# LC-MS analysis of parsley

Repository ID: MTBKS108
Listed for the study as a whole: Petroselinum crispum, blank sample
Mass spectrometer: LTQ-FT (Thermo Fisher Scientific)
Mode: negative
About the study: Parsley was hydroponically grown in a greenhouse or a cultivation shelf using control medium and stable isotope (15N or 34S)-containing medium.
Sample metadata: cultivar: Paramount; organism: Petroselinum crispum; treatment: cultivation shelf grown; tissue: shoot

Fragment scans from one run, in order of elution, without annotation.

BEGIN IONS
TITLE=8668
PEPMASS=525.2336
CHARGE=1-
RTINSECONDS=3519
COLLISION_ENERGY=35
345.2073 999
347.2675 200
356.0045 226
379.3107 201
381.1531 255
481.2571 430
483.5425 444
497.5703 776
506.4163 204
507.1940 533
END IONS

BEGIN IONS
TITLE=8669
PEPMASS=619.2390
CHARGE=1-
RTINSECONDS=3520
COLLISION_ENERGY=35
430.2118 329
472.1808 748
473.1897 377
474.2184 999
475.2442 346
515.2615 751
557.3249 364
559.3712 328
600.3248 328
601.4175 546
END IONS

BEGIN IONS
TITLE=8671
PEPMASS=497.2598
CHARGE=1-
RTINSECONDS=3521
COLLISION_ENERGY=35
451.3196 999
END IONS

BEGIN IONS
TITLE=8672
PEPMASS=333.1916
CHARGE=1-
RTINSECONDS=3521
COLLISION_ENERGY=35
170.9539 42
233.2575 56
239.0908 44
255.2421 56
271.3180 89
273.0159 65
289.1614 68
297.3129 149
314.2466 89
315.3451 999
END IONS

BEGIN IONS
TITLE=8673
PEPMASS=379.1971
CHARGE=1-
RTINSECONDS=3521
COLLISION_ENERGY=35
161.0152 312
191.0680 214
229.2005 245
235.0497 139
283.2266 133
307.1714 999
332.9138 359
335.0110 534
359.9258 123
361.1727 655
END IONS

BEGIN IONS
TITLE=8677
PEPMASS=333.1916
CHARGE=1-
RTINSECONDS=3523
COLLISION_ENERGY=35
237.1578 42
243.0419 42
271.1882 157
273.2031 41
287.2183 143
289.2172 79
305.2376 49
313.1030 50
315.1851 999
END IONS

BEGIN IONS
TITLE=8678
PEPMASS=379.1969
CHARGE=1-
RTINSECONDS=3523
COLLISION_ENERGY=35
203.1730 229
229.1799 251
242.1077 320
283.3446 580
319.1925 180
333.1614 999
335.2278 281
341.1242 179
359.2020 215
361.2177 404
END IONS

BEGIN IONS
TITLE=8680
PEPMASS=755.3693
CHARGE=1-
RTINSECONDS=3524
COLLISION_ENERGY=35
711.5657 999
END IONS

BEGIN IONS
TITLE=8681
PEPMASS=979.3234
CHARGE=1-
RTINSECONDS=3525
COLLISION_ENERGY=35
563.4143 433
649.2303 740
658.3273 401
757.6288 351
771.7340 453
786.6566 606
862.9452 280
935.1609 999
947.3178 757
961.4712 303
END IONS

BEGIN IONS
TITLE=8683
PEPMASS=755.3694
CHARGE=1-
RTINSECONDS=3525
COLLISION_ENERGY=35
711.5723 999
END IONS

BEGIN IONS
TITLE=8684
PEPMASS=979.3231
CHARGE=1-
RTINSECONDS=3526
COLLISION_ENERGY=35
431.0136 223
517.0582 239
545.0368 427
546.0168 668
807.8919 247
845.3181 657
882.9748 363
934.4608 744
935.4029 999
961.1837 588
END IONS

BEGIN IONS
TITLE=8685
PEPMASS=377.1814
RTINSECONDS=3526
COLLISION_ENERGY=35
203.0679 112
217.0636 209
245.2718 110
317.1903 337
331.3651 262
332.8208 174
341.2398 999
343.4047 141
349.1522 191
359.1825 659
END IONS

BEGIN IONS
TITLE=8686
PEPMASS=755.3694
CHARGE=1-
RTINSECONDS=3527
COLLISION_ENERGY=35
711.7830 154
712.5615 999
END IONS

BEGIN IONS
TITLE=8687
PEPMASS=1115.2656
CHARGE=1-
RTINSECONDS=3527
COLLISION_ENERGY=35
808.8058 57
1018.0532 53
1027.5842 412
1028.2625 999
1030.1908 53
1045.1442 46
1071.3135 152
1072.1670 408
1086.9548 50
1098.3052 46
END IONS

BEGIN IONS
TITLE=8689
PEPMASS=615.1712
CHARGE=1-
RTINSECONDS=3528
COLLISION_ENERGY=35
307.1745 91
349.2337 56
427.2754 177
451.2576 61
469.2761 233
471.2330 999
513.1198 151
553.2253 80
END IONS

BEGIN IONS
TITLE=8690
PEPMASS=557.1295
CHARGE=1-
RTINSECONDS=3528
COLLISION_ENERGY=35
471.2426 44
513.1655 999
END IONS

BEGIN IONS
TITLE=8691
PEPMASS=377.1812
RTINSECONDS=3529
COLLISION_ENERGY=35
208.0580 311
233.1885 357
331.2615 270
333.0723 638
341.2896 566
345.2313 370
347.3712 361
359.1230 999
367.6839 275
371.1807 262
END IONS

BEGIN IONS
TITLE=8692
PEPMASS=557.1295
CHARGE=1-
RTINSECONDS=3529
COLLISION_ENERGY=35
513.2635 212
514.2554 999
535.6776 90
END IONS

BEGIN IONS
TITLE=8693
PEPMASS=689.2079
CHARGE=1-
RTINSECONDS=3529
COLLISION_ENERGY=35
545.2131 110
587.3371 765
629.3674 112
647.2335 999
END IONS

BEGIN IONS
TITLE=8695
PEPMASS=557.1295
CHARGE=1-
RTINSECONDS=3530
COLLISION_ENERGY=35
513.1671 999
END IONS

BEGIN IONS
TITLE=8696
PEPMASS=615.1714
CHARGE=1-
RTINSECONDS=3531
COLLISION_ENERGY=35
307.1630 119
325.2166 53
349.2332 50
427.2039 191
451.1601 79
469.2659 249
471.2279 999
509.3694 42
513.2790 191
553.2010 124
END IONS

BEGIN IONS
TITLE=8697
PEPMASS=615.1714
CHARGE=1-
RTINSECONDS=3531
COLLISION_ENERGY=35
307.0859 86
325.1755 60
427.3002 171
451.2339 90
469.1870 289
470.1855 69
471.2125 999
472.1871 250
513.1664 128
553.3071 75
END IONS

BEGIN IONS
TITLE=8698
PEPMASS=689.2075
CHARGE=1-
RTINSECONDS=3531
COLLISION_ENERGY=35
545.3464 114
587.2463 688
629.3962 111
647.2429 999
END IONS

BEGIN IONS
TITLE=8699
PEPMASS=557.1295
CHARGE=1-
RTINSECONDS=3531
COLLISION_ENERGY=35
513.6570 318
514.3199 999
535.7114 77
END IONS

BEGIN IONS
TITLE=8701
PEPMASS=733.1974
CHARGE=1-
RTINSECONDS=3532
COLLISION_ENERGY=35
587.2590 999
END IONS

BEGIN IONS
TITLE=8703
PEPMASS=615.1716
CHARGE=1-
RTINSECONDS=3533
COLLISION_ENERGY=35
307.1636 122
325.0989 71
427.2784 170
451.2890 89
469.2279 401
470.4366 196
471.2251 999
472.2180 308
513.1421 178
553.2336 131
END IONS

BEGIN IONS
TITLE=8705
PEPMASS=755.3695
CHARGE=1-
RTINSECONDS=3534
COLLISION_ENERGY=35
712.4574 999
END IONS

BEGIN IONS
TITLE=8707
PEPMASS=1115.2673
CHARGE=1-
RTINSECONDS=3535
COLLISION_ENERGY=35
482.4752 59
659.3466 45
1027.2214 999
1070.9590 659
END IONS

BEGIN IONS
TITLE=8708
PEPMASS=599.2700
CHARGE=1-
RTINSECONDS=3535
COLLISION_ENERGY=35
253.1349 213
313.1628 175
469.4830 175
499.9244 138
511.3113 127
513.2084 357
527.3497 268
555.3117 426
563.1530 365
581.2415 999
END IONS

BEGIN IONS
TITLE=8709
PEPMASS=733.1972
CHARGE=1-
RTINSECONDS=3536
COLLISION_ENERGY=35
587.2665 999
647.2726 41
END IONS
